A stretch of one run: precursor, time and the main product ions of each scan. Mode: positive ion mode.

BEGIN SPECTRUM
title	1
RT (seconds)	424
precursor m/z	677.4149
                 Mass    relative abundance
===========================================
              103.041                     7
              105.065                     6
              107.083                     6
              108.079                     7
              125.008                     6
              156.079                     6
              175.142                     6
              193.042                     8
              195.060                    10
              200.108                     6
              239.087                    14
              243.116                     8
              256.267                     6
              265.098                     6
              337.106                    64
              338.105                    18
              365.136                   100
              366.138                    24
              367.152                     7
              557.403                    24
              558.405                    10
              577.427                     8
              597.495                     7
              626.928                     6
              670.443                     6
              673.396                     7
              674.483                     6
              675.474                     6
END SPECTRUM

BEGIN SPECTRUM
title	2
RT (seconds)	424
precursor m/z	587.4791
                 Mass    relative abundance
===========================================
              115.074                    14
              133.085                    45
              177.110                    46
              219.128                    15
              221.162                    14
              261.110                    14
              283.269                    15
              286.255                    16
              308.229                    18
              323.161                    16
              337.111                    14
              353.068                    14
              365.141                    14
              399.257                    14
              480.816                    16
              523.276                    20
              533.853                    14
              536.388                    15
              570.868                    14
              578.856                    20
              578.906                   100
              579.416                    83
              579.923                    28
              581.386                    28
              581.876                    37
              584.468                    13
              585.377                    17
END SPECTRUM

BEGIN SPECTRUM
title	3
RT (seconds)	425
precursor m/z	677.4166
                 Mass    relative abundance
===========================================
              131.087                     4
              289.156                     5
              337.103                    41
              338.108                     6
              365.135                   100
              366.140                    27
              373.908                     4
              415.230                     4
              557.393                    12
              558.394                     5
              675.450                    15
              677.425                     8
END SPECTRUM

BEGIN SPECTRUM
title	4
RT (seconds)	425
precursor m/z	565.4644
                 Mass    relative abundance
===========================================
              113.061                     8
              133.086                    34
              134.089                     8
              167.113                     8
              177.111                    18
              243.144                     8
              289.158                    10
              325.196                    11
              329.311                    10
              330.241                     8
              349.782                    11
              371.773                     8
              416.827                    12
              437.779                     9
              450.269                     8
              527.402                     9
              545.340                    10
              556.896                   100
              557.400                    45
              557.903                    31
              558.405                    11
              558.940                     8
              559.377                    34
              559.878                    12
              560.376                    16
              562.479                    14
              563.365                     9
              563.860                     8
END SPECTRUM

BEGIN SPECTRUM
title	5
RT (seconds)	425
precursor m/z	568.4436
                 Mass    relative abundance
===========================================
              118.094                     6
              133.084                    23
              142.094                     5
              144.079                     7
              221.139                     7
              265.164                    10
              289.162                     6
              333.184                     9
              334.191                     6
              413.285                     8
              458.783                     5
              556.893                    23
              557.397                    44
              557.899                    12
              559.377                    17
              559.874                    10
              560.366                     6
              565.409                    88
              565.910                   100
              566.411                    52
              566.571                     6
              566.911                    12
END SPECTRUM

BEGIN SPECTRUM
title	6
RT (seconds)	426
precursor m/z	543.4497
                 Mass    relative abundance
===========================================
              102.068                    24
              124.083                    20
              133.088                    33
              218.091                    12
              233.085                    12
              262.109                    14
              273.108                    12
              320.237                    13
              333.183                    15
              337.107                    27
              338.101                    12
              349.762                    15
              377.215                    15
              437.272                    15
              437.309                    12
              439.257                    12
              456.395                    13
              498.516                    13
              499.780                    13
              501.507                    13
              510.008                    13
              534.887                    71
              535.384                   100
              535.889                    27
              537.355                    46
              537.867                    56
              538.376                    12
              540.392                    14
END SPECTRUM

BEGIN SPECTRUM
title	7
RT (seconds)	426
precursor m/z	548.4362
                 Mass    relative abundance
===========================================
              102.065                     4
              133.087                    11
              177.112                     6
              221.145                     5
              243.152                     5
              265.158                     6
              337.102                    12
              338.108                     6
              450.276                     4
              525.275                     5
              537.358                    25
              537.865                    17
              538.363                     6
              545.345                     4
              545.876                    76
              546.376                   100
              546.877                    22
END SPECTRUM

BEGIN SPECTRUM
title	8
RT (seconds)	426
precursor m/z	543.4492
                 Mass    relative abundance
===========================================
              102.069                    13
              124.081                    12
              133.085                    30
              177.113                    19
              233.076                     7
              271.127                     5
              295.690                     7
              333.193                     7
              337.104                    18
              350.184                     6
              350.284                     5
              377.219                     7
              436.776                     9
              439.248                    10
              503.303                     7
              509.360                     6
              525.282                     7
              526.865                     6
              534.317                     7
              534.884                   100
              535.012                     7
              535.386                    81
              535.882                    36
              536.389                     6
              536.892                    10
              537.360                    32
              537.864                    29
              538.369                     7
END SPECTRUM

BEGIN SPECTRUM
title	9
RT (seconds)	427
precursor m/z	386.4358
                 Mass    relative abundance
===========================================
               95.083                     6
              109.079                     7
              109.100                     6
              112.124                    10
              137.133                     6
              145.013                    10
              169.106                     7
              193.161                     9
              229.203                     6
              242.116                     7
              265.253                     6
              297.273                     6
              301.131                     6
              303.146                     8
              324.376                    11
              337.313                     7
              338.380                     9
              339.372                     7
              342.244                     6
              350.380                    10
              351.296                     5
              366.223                     6
              366.326                     8
              368.338                     6
              368.388                   100
              369.392                    24
              383.118                     6
              384.414                     5
END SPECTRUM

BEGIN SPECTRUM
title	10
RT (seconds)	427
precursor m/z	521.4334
                 Mass    relative abundance
===========================================
              133.085                    11
              134.090                     7
              175.147                     5
              177.120                     7
              183.144                     5
              264.703                     5
              274.174                     5
              285.281                     6
              298.165                     7
              329.302                     5
              339.717                     5
              342.199                     5
              371.294                     5
              406.247                     9
              414.763                    19
              415.754                     5
              416.320                     5
              417.251                     8
              450.699                     5
              472.826                     5
              501.343                     6
              512.869                   100
              513.371                    46
              513.874                    19
              514.375                     9
              515.347                    39
              515.848                    18
              516.353                    11
END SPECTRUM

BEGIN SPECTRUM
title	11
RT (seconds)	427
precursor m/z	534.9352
                 Mass    relative abundance
===========================================
              188.098                    36
              199.117                    38
              222.148                    36
              235.131                    41
              236.135                    35
              243.148                    35
              252.172                    44
              285.308                    36
              286.213                    38
              318.205                    52
              349.777                    53
              350.275                    36
              353.292                    41
              361.751                    36
              406.769                    38
              437.276                    64
              487.258                    42
              523.344                    73
              523.833                    45
              524.343                    47
              526.376                    67
              526.884                    36
              527.322                    38
              527.397                    36
              531.353                    77
              531.850                    99
              532.356                    85
              533.358                   100
END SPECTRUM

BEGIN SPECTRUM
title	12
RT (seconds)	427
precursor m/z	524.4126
                 Mass    relative abundance
===========================================
              102.069                    12
              133.085                    19
              177.110                    12
              221.135                    12
              243.148                     6
              329.304                    13
              337.099                     6
              374.269                     9
              406.240                     8
              414.765                     7
              415.760                     7
              417.233                     6
              417.745                    10
              428.264                     8
              492.358                     6
              512.871                    57
              513.373                    71
              513.871                    41
              514.375                    19
              515.348                    47
              515.850                    20
              516.344                    28
              516.857                     7
              521.384                   100
              521.887                    97
              522.384                    42
END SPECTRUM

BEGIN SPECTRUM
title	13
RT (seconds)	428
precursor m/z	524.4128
                 Mass    relative abundance
===========================================
              102.065                    15
              133.085                    32
              177.113                     7
              283.176                     8
              285.282                     8
              289.157                     9
              333.186                     8
              414.762                     9
              417.237                    12
              426.044                     6
              427.303                     6
              443.312                     8
              507.365                     6
              512.772                     7
              512.869                    59
              513.371                   100
              513.874                    20
              514.378                    16
              515.347                    50
              515.851                    30
              516.353                    24
              521.382                    94
              521.885                    86
              522.385                    43
              522.882                     7
END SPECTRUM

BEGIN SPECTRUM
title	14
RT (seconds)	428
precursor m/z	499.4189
                 Mass    relative abundance
===========================================
              124.080                     4
              133.087                    12
              188.102                    12
              221.137                     5
              261.113                    10
              276.146                     4
              285.281                     6
              330.241                     5
              340.215                     4
              349.777                     4
              351.206                     4
              392.749                     6
              395.223                     7
              462.359                     5
              480.403                     5
              482.347                    11
              482.838                     6
              490.560                     6
              490.857                   100
              491.358                    73
              491.861                    20
              492.365                     5
              493.333                    37
              493.836                    17
              494.334                    15
              497.359                    16
END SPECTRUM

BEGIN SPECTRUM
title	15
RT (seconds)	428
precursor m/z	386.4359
                 Mass    relative abundance
===========================================
               96.094                     8
              119.090                     9
              133.084                     8
              137.040                     9
              146.095                    12
              153.164                     8
              174.138                     9
              178.994                     9
              198.217                     8
              199.176                    13
              204.040                    10
              229.148                     8
              232.104                    10
              262.260                    12
              266.265                    11
              275.206                    11
              323.246                     8
              324.367                     8
              326.368                    11
              333.207                     9
              341.125                    11
              350.379                    17
              351.382                    11
              367.320                    10
              368.388                   100
              368.434                    16
              369.390                    26
              370.393                     9
END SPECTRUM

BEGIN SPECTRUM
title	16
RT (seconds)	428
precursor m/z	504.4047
                 Mass    relative abundance
===========================================
              133.086                     6
              177.111                    13
              188.100                     4
              197.223                     5
              221.135                    10
              243.148                     7
              298.166                     4
              329.308                     6
              341.237                     6
              395.227                    11
              481.267                     5
              493.334                    60
              493.834                    16
              494.336                     9
              501.848                   100
              502.348                    39
              502.848                    15
END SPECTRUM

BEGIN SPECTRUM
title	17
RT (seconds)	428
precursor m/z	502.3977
                 Mass    relative abundance
===========================================
              133.086                    22
              177.110                    19
              221.136                     7
              254.144                    11
              261.106                     8
              265.166                     8
              285.279                    10
              289.163                    10
              298.161                     7
              333.194                    14
              349.772                     7
              377.211                     8
              384.233                     9
              392.745                     7
              395.723                    15
              439.214                     8
              490.857                    79
              491.359                    69
              491.860                    25
              492.368                     9
              493.333                    69
              493.836                    22
              494.337                    17
              494.848                     9
              499.370                   100
              499.872                    91
              500.371                    33
              500.875                     9
END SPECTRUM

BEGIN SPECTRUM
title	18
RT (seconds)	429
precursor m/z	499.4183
                 Mass    relative abundance
===========================================
              133.084                     7
              177.110                     8
              178.113                     4
              221.143                     5
              276.153                     5
              384.235                     8
              392.747                     5
              393.247                     8
              395.239                     4
              490.857                   100
              491.357                    43
              491.857                     8
              493.334                    27
              493.836                    12
              497.355                     9
END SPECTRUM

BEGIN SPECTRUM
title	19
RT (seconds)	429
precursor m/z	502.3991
                 Mass    relative abundance
===========================================
              133.085                    22
              166.087                     8
              177.109                    20
              197.225                     8
              221.134                     7
              241.250                     6
              243.151                     6
              318.705                     7
              342.238                     7
              377.209                     7
              378.224                     6
              392.745                    11
              393.252                     8
              406.742                     7
              483.344                    10
              483.387                     9
              490.855                    57
              491.360                    46
              491.860                    27
              492.365                    10
              493.335                    60
              493.834                    39
              494.339                    16
              494.885                     6
              499.370                   100
              499.872                    68
              500.375                    31
              500.872                    10
END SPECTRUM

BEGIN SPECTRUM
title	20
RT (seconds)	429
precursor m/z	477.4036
                 Mass    relative abundance
===========================================
              102.068                     6
              117.090                     5
              131.066                     4
              133.086                    11
              144.081                     4
              166.089                     6
              177.111                     8
              221.140                     5
              254.141                     5
              329.303                     6
              330.235                     5
              362.224                    11
              362.720                     5
              370.733                    14
              371.734                     5
              373.213                    10
              373.710                     5
              457.288                     4
              460.325                     6
              461.327                     4
              468.843                   100
              469.345                    36
              469.844                    26
              470.348                     5
              471.323                    43
              471.826                    12
              472.326                     6
END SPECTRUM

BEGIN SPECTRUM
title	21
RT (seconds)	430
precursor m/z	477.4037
                 Mass    relative abundance
===========================================
              133.086                     7
              177.113                     5
              277.156                     4
              309.193                     4
              362.225                     9
              362.728                     4
              370.737                     9
              373.713                     4
              415.266                     4
              460.329                     7
              468.845                   100
              469.347                    50
              469.845                    20
              470.351                     7
              471.321                    38
              471.823                    19
              472.320                     6
              475.382                     4
END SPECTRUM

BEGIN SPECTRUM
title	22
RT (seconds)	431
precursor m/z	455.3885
                 Mass    relative abundance
===========================================
              121.097                     6
              133.085                    17
              134.090                     7
              177.109                     6
              210.116                     8
              221.134                     7
              269.223                     6
              276.149                     6
              285.279                     7
              325.295                     8
              326.295                     5
              340.206                     8
              348.722                    14
              349.226                     8
              351.198                     9
              374.265                     5
              416.061                     5
              437.254                     7
              438.317                    12
              438.809                     5
              439.322                     5
              446.832                   100
              447.198                     4
              447.333                    51
              449.309                    49
              449.809                    26
              450.308                     8
              453.318                     5
END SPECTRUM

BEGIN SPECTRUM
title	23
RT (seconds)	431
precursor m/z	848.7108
                 Mass    relative abundance
===========================================
              115.080                    30
              117.098                    34
              131.074                    38
              133.086                    75
              134.094                    23
              151.973                    24
              177.113                    49
              180.073                    30
              181.101                    27
              184.076                    23
              219.113                    23
              265.165                    35
              285.274                    30
              329.308                    76
              373.377                    25
              486.276                    24
              547.325                    25
              568.054                    25
              602.839                    27
              631.356                    27
              635.383                    25
              688.812                    27
              690.060                    28
              808.014                    27
              831.599                   100
              832.605                    65
              833.605                    70
              847.023                    26
END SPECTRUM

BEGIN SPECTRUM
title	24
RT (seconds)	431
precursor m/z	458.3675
                 Mass    relative abundance
===========================================
              133.086                    15
              161.117                    10
              177.107                     9
              188.100                    15
              221.140                    12
              245.233                     7
              254.148                    10
              281.032                     7
              325.286                     8
              340.205                    14
              342.206                    11
              348.725                    13
              351.200                    41
              351.704                    10
              428.317                     7
              437.234                     8
              438.335                     7
              439.352                     7
              446.832                    31
              447.329                    27
              447.830                    16
              448.329                    13
              449.307                   100
              449.808                    51
              450.308                    10
              455.344                    19
              455.846                    21
              456.342                    13
END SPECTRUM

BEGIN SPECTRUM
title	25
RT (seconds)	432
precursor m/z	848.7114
                 Mass    relative abundance
===========================================
              111.116                     6
              114.137                     6
              131.068                     6
              133.087                    34
              134.090                     6
              145.099                     7
              175.097                    10
              177.113                    13
              197.224                     6
              265.161                     6
              283.028                     6
              285.272                    13
              286.285                     8
              309.197                    12
              329.306                     9
              330.308                     8
              353.212                     9
              417.366                     7
              487.337                     6
              527.304                     6
              573.360                     8
              638.305                     6
              714.540                     7
              808.009                     8
              831.608                   100
              832.614                    39
              833.606                    15
              845.522                    14
END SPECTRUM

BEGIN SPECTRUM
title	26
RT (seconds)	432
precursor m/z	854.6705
                 Mass    relative abundance
===========================================
              104.059                    26
              119.090                    28
              134.090                    22
              145.101                    27
              151.065                    23
              176.075                    22
              196.021                    23
              284.194                    22
              310.667                    27
              319.113                    23
              320.158                    24
              330.313                    23
              339.328                    22
              366.113                    23
              511.332                    22
              568.547                    23
              631.631                    22
              685.841                    22
              749.081                    23
              775.308                    24
              793.646                    27
              801.390                    22
              812.284                    22
              850.637                   100
              850.948                    31
              851.546                    32
              851.641                    71
              852.644                    37
END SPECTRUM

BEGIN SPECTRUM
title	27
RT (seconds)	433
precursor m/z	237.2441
                 Mass    relative abundance
===========================================
               97.065                    31
               97.104                    17
              105.034                    58
              105.072                    16
              107.085                    46
              109.103                    39
              111.113                    20
              121.103                    52
              123.041                    19
              123.117                    41
              124.123                    15
              125.094                    20
              135.116                    34
              136.121                    13
              137.132                    24
              148.067                    17
              148.816                    21
              149.133                    17
              153.129                    19
              163.076                    77
              163.146                    44
              164.081                    19
              167.141                    19
              219.212                   100
              220.213                    31
              221.214                    22
END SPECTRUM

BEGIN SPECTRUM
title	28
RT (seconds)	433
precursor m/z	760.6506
                 Mass    relative abundance
===========================================
              107.087                    10
              115.074                     8
              117.091                    11
              133.084                    16
              161.119                    12
              177.111                    28
              197.237                     8
              221.140                    23
              265.161                    17
              285.280                    16
              304.259                    12
              327.214                     8
              329.219                     8
              329.303                    36
              373.331                     8
              381.194                     8
              383.141                     8
              450.300                     8
              458.321                     8
              459.279                     8
              484.338                    10
              499.114                     8
              593.458                    11
              699.523                     8
              707.483                     9
              743.552                   100
              744.555                    85
              745.553                    23
END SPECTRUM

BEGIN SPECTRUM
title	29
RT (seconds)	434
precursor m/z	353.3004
                 Mass    relative abundance
===========================================
               95.085                    47
              116.986                    60
              118.980                    49
              125.961                    44
              140.987                    58
              145.013                    51
              147.084                    44
              147.120                    56
              155.012                    49
              161.135                    58
              164.996                    47
              166.012                    56
              181.153                    47
              187.015                    47
              192.026                    49
              199.023                    80
              204.125                    47
              213.038                    49
              219.029                   100
              227.034                    62
              265.133                    58
              273.260                    47
              307.228                    53
              308.143                    47
              309.142                    89
              313.278                    53
              351.176                    98
              351.215                    71
END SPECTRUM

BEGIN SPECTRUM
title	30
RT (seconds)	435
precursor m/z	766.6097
                 Mass    relative abundance
===========================================
              133.086                    35
              145.104                    34
              166.084                    31
              179.069                    34
              203.867                    45
              221.135                    46
              248.001                    35
              254.078                    35
              277.228                    32
              325.194                    34
              365.136                    37
              399.253                    32
              437.289                    32
              451.903                    38
              497.259                    42
              501.707                    35
              531.673                    40
              543.874                    37
              592.412                    35
              641.952                    42
              654.654                    38
              698.432                    37
              738.966                    34
              762.588                   100
              763.589                    95
              764.299                    38
              764.556                    68
              764.599                    40
END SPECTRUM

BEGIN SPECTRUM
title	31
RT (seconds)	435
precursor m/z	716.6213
                 Mass    relative abundance
===========================================
              127.149                     5
              133.086                    36
              135.089                     4
              177.111                    19
              178.111                     5
              221.139                    10
              223.156                     4
              241.250                     4
              265.166                    18
              283.178                     6
              285.279                    23
              286.290                     6
              309.189                     9
              327.201                     5
              329.306                    15
              330.306                    12
              337.105                     6
              353.217                    11
              397.246                     5
              398.245                     6
              503.307                    14
              504.309                     4
              655.488                     4
              699.526                   100
              700.528                    54
              701.535                    12
              713.442                     5
              714.551                     4
END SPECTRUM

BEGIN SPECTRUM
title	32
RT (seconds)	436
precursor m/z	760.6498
                 Mass    relative abundance
===========================================
              117.090                    37
              133.085                    79
              141.113                    36
              143.082                    37
              177.107                    45
              221.140                    37
              235.141                    37
              241.173                    46
              241.256                    43
              259.168                    41
              273.125                    46
              285.283                    48
              286.278                    39
              296.194                    37
              297.231                    46
              300.204                    59
              308.271                    54
              423.021                    41
              435.370                    37
              461.250                    39
              525.115                    41
              633.251                    37
              635.354                    50
              700.414                    43
              727.509                    37
              743.555                    98
              744.557                   100
              758.996                    54
END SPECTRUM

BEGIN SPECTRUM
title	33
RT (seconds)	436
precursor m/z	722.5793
                 Mass    relative abundance
===========================================
              134.093                    21
              134.960                    16
              139.143                    16
              141.117                    18
              177.117                    19
              178.115                    14
              243.113                    22
              284.271                    18
              301.214                    18
              330.297                    15
              365.131                    23
              369.220                    16
              371.114                    14
              381.113                    23
              405.262                    17
              411.252                    15
              421.076                    16
              509.340                    14
              700.562                    16
              714.051                    19
              718.562                   100
              719.559                    49
              720.250                    15
              720.380                    16
              720.465                    15
              720.562                    20
              720.938                    16
              721.013                    19
END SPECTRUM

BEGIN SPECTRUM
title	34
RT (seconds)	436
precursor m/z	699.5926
                 Mass    relative abundance
===========================================
               95.049                    23
              105.039                    25
              121.071                    24
              125.134                    24
              133.084                   100
              163.073                    37
              175.108                    22
              177.113                    31
              193.119                    27
              213.041                    22
              221.144                    23
              231.136                    26
              243.889                    22
              248.164                    25
              249.171                    29
              265.169                    40
              266.164                    34
              269.243                    24
              285.279                    60
              309.185                    59
              321.236                    22
              329.308                    31
              335.217                    24
              343.159                    23
              504.309                    36
              567.495                    24
              568.456                    27
              611.147                    26
END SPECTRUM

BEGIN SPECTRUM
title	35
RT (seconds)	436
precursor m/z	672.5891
                 Mass    relative abundance
===========================================
              117.089                     6
              133.084                    14
              155.182                     4
              177.111                    14
              195.117                     5
              221.137                    19
              241.247                     5
              265.164                     8
              285.284                    12
              309.190                    13
              329.300                    11
              330.306                     8
              343.163                     5
              365.146                     5
              373.343                     4
              415.268                     6
              459.280                     7
              479.393                     7
              523.419                     5
              655.497                   100
              656.504                    42
              657.500                     7
END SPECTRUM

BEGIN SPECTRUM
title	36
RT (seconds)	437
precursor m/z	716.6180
                 Mass    relative abundance
===========================================
              110.101                    13
              117.090                    13
              133.085                    49
              177.081                    13
              177.111                    21
              214.122                    16
              221.141                    27
              241.248                    21
              258.260                    16
              265.169                    27
              283.176                    27
              285.281                    21
              289.196                    15
              301.276                    13
              309.185                    32
              319.241                    13
              327.196                    16
              329.310                    45
              330.311                    24
              353.212                    17
              356.739                    17
              373.344                    22
              435.359                    14
              503.300                    21
              655.470                    16
              699.526                   100
              700.524                    40
              701.551                    26
END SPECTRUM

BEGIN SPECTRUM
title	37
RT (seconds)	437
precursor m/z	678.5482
                 Mass    relative abundance
===========================================
              105.037                     6
              131.066                     4
              133.091                     6
              147.115                     4
              282.203                     4
              283.255                     5
              301.235                     5
              330.299                     5
              337.103                    76
              338.116                     7
              339.106                     5
              341.217                     5
              365.135                   100
              366.139                    25
              367.146                     9
              398.022                     6
              436.196                     4
              609.766                     4
              671.689                     6
              674.532                    12
              674.714                     5
              675.533                     9
              675.673                     5
              676.492                     6
              676.538                     6
END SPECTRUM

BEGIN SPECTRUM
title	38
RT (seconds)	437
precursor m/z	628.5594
                 Mass    relative abundance
===========================================
              117.093                     7
              133.086                    18
              166.089                     5
              170.105                     4
              177.111                    12
              195.122                     6
              201.167                     5
              221.137                     9
              265.171                     5
              285.278                    12
              286.277                     7
              309.188                    12
              314.234                     5
              329.304                    17
              330.303                     7
              367.034                     5
              371.231                     6
              373.328                     4
              411.172                     5
              415.254                    11
              416.253                     8
              417.359                     7
              423.221                     4
              494.195                     5
              599.188                     4
              611.474                   100
              612.477                    38
              613.481                     7
END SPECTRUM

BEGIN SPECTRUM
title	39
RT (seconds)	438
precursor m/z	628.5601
                 Mass    relative abundance
===========================================
              133.085                    18
              177.113                    18
              221.139                    13
              241.253                     7
              265.163                    10
              285.278                    13
              309.190                     5
              329.305                    13
              415.252                    12
              611.473                   100
              612.477                    35
              613.481                     9
END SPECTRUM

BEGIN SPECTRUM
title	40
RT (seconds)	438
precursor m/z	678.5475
                 Mass    relative abundance
===========================================
              141.117                     5
              151.114                     6
              159.122                     5
              163.074                     5
              187.107                     4
              191.077                     7
              199.134                     5
              223.168                     4
              247.826                     5
              252.139                     4
              267.158                     5
              267.219                     5
              291.212                     4
              307.221                     8
              315.186                     5
              325.216                     7
              337.105                    45
              338.108                    24
              338.187                     5
              365.137                   100
              366.138                    32
              367.136                     5
              483.001                     5
              549.378                     5
              651.443                     5
              659.950                     5
              675.445                     6
              676.418                     6
END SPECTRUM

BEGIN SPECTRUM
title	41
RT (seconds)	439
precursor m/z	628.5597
                 Mass    relative abundance
===========================================
              127.149                     7
              133.087                    12
              155.100                     5
              177.113                    21
              221.136                    18
              223.155                     5
              265.166                     8
              267.159                    11
              268.167                     5
              283.277                     5
              285.279                    19
              299.190                     8
              309.190                    10
              327.200                     6
              329.304                    26
              353.219                     5
              373.326                     7
              391.349                     5
              415.252                    12
              416.246                     5
              435.363                     7
              523.416                     6
              550.362                     6
              567.438                    14
              611.476                   100
              612.476                    42
              613.479                    19
              614.492                     7
END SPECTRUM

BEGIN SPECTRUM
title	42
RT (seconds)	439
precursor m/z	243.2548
                 Mass    relative abundance
===========================================
               95.085                    25
               97.067                    25
               97.103                    35
               98.103                    27
              103.074                   100
              109.098                    22
              111.120                    31
              113.133                    24
              115.073                    30
              117.090                    25
              121.097                    28
              125.101                    23
              125.137                    23
              135.115                    26
              139.110                    24
              145.979                    23
              147.115                    30
              149.132                    32
              157.159                    22
              159.133                    20
              163.072                    23
              175.956                    24
              187.170                    22
              191.162                    25
              201.187                    25
              205.195                    26
              206.193                    23
              227.154                    27
END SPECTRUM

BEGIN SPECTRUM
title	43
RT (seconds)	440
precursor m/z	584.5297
                 Mass    relative abundance
===========================================
              117.090                     5
              133.087                    12
              161.118                     4
              177.112                    14
              178.115                     6
              221.138                    10
              241.252                    10
              265.165                     9
              283.171                     4
              285.275                    15
              309.189                     9
              329.302                    12
              371.226                    14
              373.239                     5
              373.323                     7
              385.195                     6
              479.387                     8
              523.417                     6
              567.444                   100
              568.448                    41
              569.453                    12
              570.436                     4
              575.843                     5
END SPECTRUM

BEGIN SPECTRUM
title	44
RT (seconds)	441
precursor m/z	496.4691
                 Mass    relative abundance
===========================================
              133.086                    11
              177.112                    15
              221.137                     5
              239.146                     4
              283.175                    20
              285.279                    10
              329.305                     7
              479.395                   100
              480.398                    28
              481.401                     8
END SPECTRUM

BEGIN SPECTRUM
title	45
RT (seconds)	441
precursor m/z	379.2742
                 Mass    relative abundance
===========================================
               81.924                     6
              116.980                     4
              119.086                     5
              139.074                     5
              150.977                     5
              153.000                     5
              164.058                     5
              176.059                     5
              177.069                     7
              178.075                     4
              191.099                     5
              203.075                    10
              203.180                     5
              204.082                    30
              205.079                     8
              219.984                     5
              229.031                     5
              231.076                     5
              232.077                    26
              233.082                     8
              245.135                     5
              250.086                   100
              251.091                    20
              252.089                     9
              263.091                     5
              334.153                     5
              377.264                     7
              377.315                     5
END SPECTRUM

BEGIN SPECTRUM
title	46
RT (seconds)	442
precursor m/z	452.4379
                 Mass    relative abundance
===========================================
              133.086                    17
              177.112                    13
              239.148                    27
              285.279                     7
              286.280                     5
              329.304                     4
              435.368                   100
              436.372                    20
END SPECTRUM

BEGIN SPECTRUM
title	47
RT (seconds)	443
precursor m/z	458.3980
                 Mass    relative abundance
===========================================
              111.113                    62
              119.084                    56
              121.071                    74
              138.091                    59
              143.106                    64
              161.135                    59
              185.108                    59
              185.138                    62
              199.151                    59
              223.186                    64
              226.163                    56
              247.247                    56
              261.057                    59
              284.180                    56
              302.185                    56
              311.249                    82
              333.069                    59
              352.982                    62
              359.135                    56
              382.842                    56
              396.365                   100
              413.073                    62
              423.331                    59
              429.292                    69
              438.373                    67
              456.195                    56
              456.352                    64
              456.794                    77
END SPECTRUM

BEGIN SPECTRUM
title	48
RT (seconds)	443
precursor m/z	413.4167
                 Mass    relative abundance
===========================================
               91.053                    19
              109.061                    18
              111.083                    19
              124.080                    17
              131.080                    18
              137.100                    22
              139.077                    19
              141.072                    24
              145.100                    17
              159.112                    16
              161.130                    31
              166.169                    16
              183.114                    16
              213.163                    54
              215.175                    16
              237.133                    16
              252.316                    17
              255.203                    27
              256.009                    16
              337.222                    17
              352.347                    19
              362.190                    18
              374.281                    17
              395.364                   100
              396.370                    37
              397.374                    28
              398.372                    17
              413.416                    22
END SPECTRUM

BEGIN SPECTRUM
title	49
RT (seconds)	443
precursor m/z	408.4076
                 Mass    relative abundance
===========================================
              133.087                    10
              177.112                    12
              195.123                    42
              197.228                     6
              285.277                     6
              391.341                   100
              392.344                    26
              393.347                     7
END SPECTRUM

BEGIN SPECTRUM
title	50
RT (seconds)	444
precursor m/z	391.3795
                 Mass    relative abundance
===========================================
              103.053                     7
              107.074                     6
              121.101                     7
              127.142                     6
              133.087                    64
              134.085                     7
              139.058                     7
              149.029                     8
              177.110                    23
              177.974                     6
              178.120                     6
              184.003                     7
              195.053                     7
              195.122                   100
              196.130                     6
              197.230                    17
              229.127                     7
              241.154                     9
              243.203                     6
              257.104                     7
              269.245                     8
              285.282                    11
              286.272                     7
              295.272                     8
              327.216                     6
              347.322                     6
              349.275                     7
              377.322                     6
END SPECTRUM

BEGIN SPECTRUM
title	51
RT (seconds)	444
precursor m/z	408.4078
                 Mass    relative abundance
===========================================
              133.085                    18
              177.112                    10
              195.122                    42
              196.125                     7
              285.276                     5
              391.342                   100
              392.344                    20
              393.343                     6
END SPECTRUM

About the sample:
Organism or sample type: Homo sapiens
MS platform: maXis
Study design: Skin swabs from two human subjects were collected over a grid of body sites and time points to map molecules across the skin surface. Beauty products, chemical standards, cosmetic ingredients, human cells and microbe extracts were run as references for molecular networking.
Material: skin swab
Study: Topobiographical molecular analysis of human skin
